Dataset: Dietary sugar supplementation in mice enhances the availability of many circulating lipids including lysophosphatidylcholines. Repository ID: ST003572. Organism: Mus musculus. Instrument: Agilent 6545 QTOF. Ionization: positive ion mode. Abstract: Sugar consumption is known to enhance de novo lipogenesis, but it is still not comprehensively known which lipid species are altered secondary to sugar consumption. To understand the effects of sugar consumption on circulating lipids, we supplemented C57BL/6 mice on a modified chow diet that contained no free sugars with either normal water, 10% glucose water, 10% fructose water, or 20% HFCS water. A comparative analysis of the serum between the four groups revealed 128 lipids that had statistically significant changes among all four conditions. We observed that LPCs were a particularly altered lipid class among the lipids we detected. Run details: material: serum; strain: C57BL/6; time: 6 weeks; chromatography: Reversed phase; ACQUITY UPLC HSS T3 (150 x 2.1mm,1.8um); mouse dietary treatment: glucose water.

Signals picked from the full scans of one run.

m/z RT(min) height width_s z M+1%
1078.8 10.22 4.7e2 13 1 61
1166.7 10.22 3.4e2 5 - -
792.8 10.23 9.0e2 2 - -
748.8 10.23 7.8e2 9 - -
278.2 10.23 6.3e2 5 - -
265.3 10.23 5.6e2 10 - -
434.8 10.23 4.6e2 58 - -
990.7 10.23 4.6e2 52 - -
1012.7 10.23 4.3e2 51 - -
726.8 10.23 3.7e2 5 - -
224.9 10.23 3.4e2 14 - -
263.2 10.23 3.0e2 3 - -
616.8 10.23 1.2e3 185 - -
408.3 10.23 1.2e3 8 - -
214.9 10.23 5.3e2 11 - -
412.9 10.23 4.7e2 38 - -
228.2 10.23 4.2e2 10 - -
1034.7 10.23 3.1e2 5 - -
594.8 10.24 1.4e3 388 - -
301.2 10.24 7.5e2 8 - -
472.4 10.24 4.4e2 8 - -
1144.7 10.24 4.4e2 17 - -
610.8 10.24 4.0e2 10 - -
672.4 10.24 3.3e2 11 - -
404.4 10.24 3.2e2 3 - -
892.5 10.24 2.8e2 4 - -
451.3 10.25 6.0e2 7 - -
306.3 10.26 8.8e2 5 - -
814.8 10.26 7.3e2 61 - -
279.2 10.26 3.6e2 4 - -
820.5 10.26 3.1e2 5 - -
548.4 10.27 6.5e2 16 - -
236.9 10.27 5.4e2 11 - -
924.8 10.27 3.3e2 15 - -
257.3 10.28 4.3e2 9 - -
430.4 10.29 9.4e2 11 1 40
748.0 10.29 4.3e2 9 - -
565.6 10.29 3.9e2 5 - -
747.5 10.30 6.6e2 8 - -
716.4 10.30 3.9e2 25 - -
